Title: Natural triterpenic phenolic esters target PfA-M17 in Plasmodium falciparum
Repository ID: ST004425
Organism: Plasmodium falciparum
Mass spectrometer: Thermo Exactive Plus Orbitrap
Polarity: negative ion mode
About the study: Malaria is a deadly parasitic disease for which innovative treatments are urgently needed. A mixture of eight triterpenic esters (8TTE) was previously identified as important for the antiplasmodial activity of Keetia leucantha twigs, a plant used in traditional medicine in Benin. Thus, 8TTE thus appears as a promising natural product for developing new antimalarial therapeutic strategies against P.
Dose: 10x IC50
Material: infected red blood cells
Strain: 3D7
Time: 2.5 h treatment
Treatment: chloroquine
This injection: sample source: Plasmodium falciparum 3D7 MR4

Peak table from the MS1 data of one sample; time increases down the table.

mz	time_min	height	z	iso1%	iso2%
326.246	20.00	4.7e5	-	-	-
403.235	20.01	1.2e6	1	23	31
407.253	20.01	8.8e5	-	-	-
521.466	20.01	5.5e5	-	-	-
433.269	20.01	5.4e5	-	-	-
492.378	20.01	4.0e5	-	-	-
545.441	20.01	3.9e5	-	-	-
301.204	20.02	2.1e6	1	18	37
313.164	20.02	7.1e5	-	-	-
327.263	20.02	5.9e5	-	-	-
671.566	20.02	5.6e5	-	-	-
272.149	20.02	4.2e5	-	-	-
562.420	20.02	4.1e5	-	-	-
352.259	20.02	3.9e5	-	-	-
379.266	20.02	3.8e5	-	-	-
498.287	20.03	4.7e5	-	-	-
353.316	20.03	4.1e5	-	-	-
335.269	20.04	3.2e6	1	21	-
336.253	20.04	2.2e6	1	24	15
297.253	20.04	1.9e6	1	18	-
304.167	20.04	1.7e6	-	-	-
345.238	20.04	1.3e6	-	-	-
361.248	20.04	1.2e6	-	-	-
371.245	20.04	9.2e5	-	-	-
389.264	20.04	8.5e5	-	-	-
496.410	20.04	6.1e5	-	-	-
306.164	20.04	6.0e5	-	-	-
351.204	20.04	5.1e5	-	-	-
307.238	20.04	5.1e5	-	-	-
445.351	20.04	4.5e5	-	-	-
373.242	20.04	3.8e5	-	-	-
296.222	20.05	2.4e6	1	17	-
320.198	20.05	2.4e6	1	17	33
465.367	20.05	2.3e6	-	-	-
449.300	20.05	2.0e6	1	28	-
344.198	20.05	1.8e6	1	20	31
333.230	20.05	1.2e6	-	-	-
526.383	20.05	9.8e5	-	-	-
469.435	20.05	8.9e5	1	34	-
445.290	20.05	4.1e5	-	-	-
529.398	20.05	4.0e5	-	-	-
424.288	20.05	3.9e5	-	-	-
495.305	20.05	3.8e5	-	-	-
319.238	20.05	3.8e5	-	-	-
493.326	20.06	7.9e5	-	-	-
402.247	20.06	4.7e5	-	-	-
300.172	20.06	4.4e5	-	-	-
312.264	20.06	3.7e5	-	-	-
358.258	20.07	3.8e6	1	19	-
333.180	20.07	3.9e5	-	-	-
334.214	20.07	3.8e5	-	-	-
479.383	20.08	2.4e6	1	29	-
372.285	20.08	1.9e6	1	22	-
302.232	20.08	1.6e6	-	-	-
256.191	20.08	9.2e5	-	-	-
298.237	20.08	9.1e5	-	-	-
434.289	20.08	8.0e5	-	-	-
417.274	20.08	6.5e5	-	-	-
331.214	20.08	5.4e5	-	-	-
351.300	20.08	4.3e5	-	-	-
454.335	20.08	4.3e5	-	-	-
336.289	20.08	3.9e5	-	-	-
374.253	20.08	3.7e5	-	-	-
401.256	20.09	2.6e6	1	20	31
276.195	20.09	7.1e5	-	-	-
592.430	20.09	6.1e5	-	-	-
321.253	20.09	6.0e5	-	-	-
439.271	20.09	5.3e5	-	-	-
461.300	20.10	1.3e6	1	28	-
301.248	20.10	9.7e5	-	-	-
457.326	20.10	6.4e5	-	-	-
361.269	20.11	3.0e6	1	17	-
430.279	20.11	7.9e5	-	-	-
511.372	20.11	7.3e5	-	-	-
398.216	20.11	6.0e5	-	-	-
287.233	20.11	5.1e5	-	-	-
338.196	20.11	4.1e5	-	-	-
352.262	20.11	3.9e5	-	-	-
555.435	20.12	2.3e6	1	30	-
373.232	20.12	1.9e6	1	19	32
636.493	20.12	1.4e6	1	36	-
358.269	20.12	9.5e5	-	-	-
265.191	20.12	9.3e5	-	-	-
261.196	20.12	8.5e5	-	-	-
570.446	20.12	7.9e5	-	-	-
316.248	20.12	4.8e5	-	-	-
314.215	20.12	4.2e5	-	-	-
579.435	20.12	3.9e5	-	-	-
346.249	20.12	3.9e5	-	-	-
466.298	20.12	3.8e5	-	-	-
294.206	20.12	1.8e6	1	18	-
622.477	20.12	1.4e6	1	37	-
297.206	20.12	7.3e5	-	-	-
376.230	20.13	1.3e6	-	-	-
448.305	20.13	1.2e6	1	29	-
624.493	20.13	8.2e5	-	-	-
391.259	20.13	8.2e5	-	-	-
430.326	20.13	7.9e5	-	-	-
584.425	20.13	5.3e5	-	-	-
626.508	20.13	3.8e5	-	-	-
